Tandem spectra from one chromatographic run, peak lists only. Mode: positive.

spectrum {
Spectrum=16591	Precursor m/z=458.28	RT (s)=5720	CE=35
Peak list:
(441.2178, 100) | (440.1921, 20) | (409.0389, 5) | (427.1797, 5)
}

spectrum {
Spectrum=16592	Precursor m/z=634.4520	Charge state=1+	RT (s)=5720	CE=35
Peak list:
(617.3777, 100) | (398.6785, 6) | (264.9991, 6) | (291.3309, 5) | (423.2187, 4)
}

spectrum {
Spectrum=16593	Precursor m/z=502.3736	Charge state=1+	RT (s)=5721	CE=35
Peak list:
(486.1891, 100) | (485.3256, 28)
}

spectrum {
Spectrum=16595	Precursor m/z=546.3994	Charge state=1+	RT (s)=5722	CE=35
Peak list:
(530.2695, 100) | (529.2471, 88)
}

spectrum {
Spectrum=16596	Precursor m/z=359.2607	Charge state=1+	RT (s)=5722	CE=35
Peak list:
(341.3265, 100) | (251.1593, 40) | (265.2428, 8)
}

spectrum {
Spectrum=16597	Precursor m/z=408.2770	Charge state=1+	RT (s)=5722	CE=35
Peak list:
(390.1133, 100) | (391.0794, 36) | (366.9174, 34) | (359.1372, 25) | (376.4330, 22) | (281.1606, 10)
(153.0633, 10) | (373.2418, 10) | (339.1898, 8) | (340.8945, 8) | (265.9476, 8) | (343.2670, 6)
(197.1214, 5) | (372.0769, 5) | (353.2937, 5) | (147.0436, 4) | (344.9708, 4)
}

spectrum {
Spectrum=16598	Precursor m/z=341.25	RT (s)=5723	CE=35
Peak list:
(323.2990, 100) | (231.1408, 18) | (143.1151, 11) | (247.1590, 9) | (120.9160, 8) | (187.1475, 6)
(295.2831, 5) | (133.0257, 4)
}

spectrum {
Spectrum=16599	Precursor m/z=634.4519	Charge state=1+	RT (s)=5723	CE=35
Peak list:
(617.3003, 100) | (491.1379, 7) | (397.3035, 5)
}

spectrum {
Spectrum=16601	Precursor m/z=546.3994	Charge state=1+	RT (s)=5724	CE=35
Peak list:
(530.3657, 100) | (529.2780, 94) | (404.2802, 4)
}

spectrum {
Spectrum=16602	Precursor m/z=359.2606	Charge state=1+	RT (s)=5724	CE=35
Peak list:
(341.3159, 100) | (251.1837, 34) | (265.2360, 12) | (247.2097, 4)
}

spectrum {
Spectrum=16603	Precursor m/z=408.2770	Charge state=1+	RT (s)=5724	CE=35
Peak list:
(390.1685, 100) | (341.2353, 54) | (359.0008, 41) | (377.3857, 34) | (391.2206, 31) | (349.1666, 29)
(123.0823, 22) | (315.3272, 18) | (372.7864, 17) | (219.2073, 14) | (342.9905, 13) | (281.1247, 13)
(320.2480, 10) | (333.3546, 10) | (247.2852, 9) | (264.8505, 9) | (137.1774, 9) | (277.2248, 8)
(260.8359, 7) | (330.2584, 7) | (322.1914, 7) | (203.1266, 6) | (367.1675, 6) | (183.0102, 6)
(316.3688, 6) | (135.0992, 6) | (163.0676, 6) | (255.0015, 5)
}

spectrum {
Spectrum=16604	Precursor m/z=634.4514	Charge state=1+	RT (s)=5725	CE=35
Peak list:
(617.3400, 100) | (616.4016, 9) | (529.2582, 6) | (491.4967, 6) | (572.9631, 6) | (445.3206, 4)
}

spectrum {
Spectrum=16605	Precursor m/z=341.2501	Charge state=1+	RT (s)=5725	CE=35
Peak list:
(323.3142, 100) | (173.0572, 5) | (247.2190, 5) | (143.0858, 4) | (241.1801, 4)
}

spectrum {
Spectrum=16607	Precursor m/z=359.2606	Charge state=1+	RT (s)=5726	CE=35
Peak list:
(341.3264, 100) | (251.2378, 37) | (265.2517, 20)
}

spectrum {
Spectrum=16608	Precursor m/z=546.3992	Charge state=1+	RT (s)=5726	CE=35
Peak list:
(529.2883, 100) | (530.3912, 66)
}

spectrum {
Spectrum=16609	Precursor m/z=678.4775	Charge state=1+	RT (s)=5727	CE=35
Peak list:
(661.3989, 100) | (660.7776, 40) | (335.2952, 8) | (439.1906, 6)
}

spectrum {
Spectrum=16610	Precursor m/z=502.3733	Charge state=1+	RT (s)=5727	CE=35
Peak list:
(486.2605, 100) | (485.3664, 33)
}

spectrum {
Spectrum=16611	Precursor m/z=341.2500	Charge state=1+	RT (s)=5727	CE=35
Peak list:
(323.2660, 100) | (305.2302, 10) | (143.0333, 6) | (173.0564, 5)
}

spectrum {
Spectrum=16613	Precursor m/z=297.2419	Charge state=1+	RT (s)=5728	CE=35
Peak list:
(279.2272, 100) | (239.1955, 10) | (197.1185, 5) | (221.1320, 5)
}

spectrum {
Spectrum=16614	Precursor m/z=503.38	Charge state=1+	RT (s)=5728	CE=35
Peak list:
(486.4383, 100) | (485.7714, 52) | (360.3372, 6)
}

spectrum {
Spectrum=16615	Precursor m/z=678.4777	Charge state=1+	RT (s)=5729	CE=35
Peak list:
(661.3112, 100) | (291.3076, 8) | (643.5236, 5) | (535.0983, 5)
}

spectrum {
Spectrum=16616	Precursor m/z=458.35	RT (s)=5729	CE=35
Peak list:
(441.2650, 100)
}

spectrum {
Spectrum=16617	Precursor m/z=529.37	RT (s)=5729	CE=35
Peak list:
(403.1779, 100) | (291.2698, 70) | (485.1038, 53) | (335.0865, 47) | (436.7810, 33) | (177.1613, 32)
(296.8762, 31) | (423.4095, 30) | (510.8346, 26) | (335.7229, 26) | (317.3234, 18) | (480.0984, 18)
(511.4385, 17) | (344.2220, 15) | (352.1804, 14) | (192.9877, 14) | (449.1795, 12) | (498.1354, 12)
(164.9094, 11) | (367.4406, 10) | (441.3821, 10) | (313.6981, 10) | (425.1947, 10) | (209.0830, 9)
(438.4180, 9) | (211.1506, 8) | (190.9315, 7) | (220.7883, 7)
}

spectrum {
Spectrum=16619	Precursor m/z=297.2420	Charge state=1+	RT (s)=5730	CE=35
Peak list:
(279.1628, 100) | (239.0865, 14) | (197.0480, 8) | (139.0894, 6)
}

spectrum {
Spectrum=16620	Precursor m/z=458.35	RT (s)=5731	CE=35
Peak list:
(441.1577, 100)
}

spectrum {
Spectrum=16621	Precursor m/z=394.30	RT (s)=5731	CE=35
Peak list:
(358.8286, 100) | (344.7504, 91) | (349.2814, 60) | (377.1972, 55) | (353.2208, 54) | (314.0498, 45)
(264.9768, 37) | (359.7776, 31) | (341.2133, 31) | (305.1521, 29) | (118.9096, 25) | (343.7921, 24)
(126.8996, 23) | (254.9868, 20) | (138.8526, 19) | (329.0558, 18) | (141.0960, 18) | (350.4255, 15)
(363.2694, 15) | (282.1618, 12) | (330.2822, 10) | (309.0992, 9) | (187.2366, 9) | (365.9129, 8)
(175.0440, 7) | (219.2298, 7) | (215.2649, 7) | (184.1823, 5)
}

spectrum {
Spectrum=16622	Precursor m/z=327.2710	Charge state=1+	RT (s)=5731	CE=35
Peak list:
(310.1719, 100) | (297.1344, 22) | (279.2132, 14) | (250.1964, 13) | (311.1089, 6) | (282.0406, 5)
}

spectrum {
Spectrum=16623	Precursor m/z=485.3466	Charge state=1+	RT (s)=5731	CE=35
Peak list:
(359.1513, 100) | (291.3185, 27) | (177.1474, 11) | (467.4207, 9) | (466.8049, 7) | (417.0861, 7)
(392.6553, 7) | (444.2000, 7) | (389.8828, 6) | (283.3285, 5) | (468.7174, 5) | (436.1804, 5)
(247.2437, 4)
}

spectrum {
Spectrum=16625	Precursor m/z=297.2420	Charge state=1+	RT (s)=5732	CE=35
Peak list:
(279.1383, 100) | (239.1330, 12)
}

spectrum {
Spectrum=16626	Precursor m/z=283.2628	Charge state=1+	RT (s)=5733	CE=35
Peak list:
(265.2161, 100) | (247.3068, 41) | (185.1071, 7) | (100.9902, 6) | (148.9913, 5) | (135.1005, 5)
(224.9254, 5) | (226.9606, 5) | (199.1382, 5) | (114.9680, 5) | (213.1558, 4)
}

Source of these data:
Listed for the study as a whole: food metagenome, blank sample
Instrument: LTQ-FT (Thermo Fisher Scientific)
Sample: organism: food metagenome; food: Yogurt
Study: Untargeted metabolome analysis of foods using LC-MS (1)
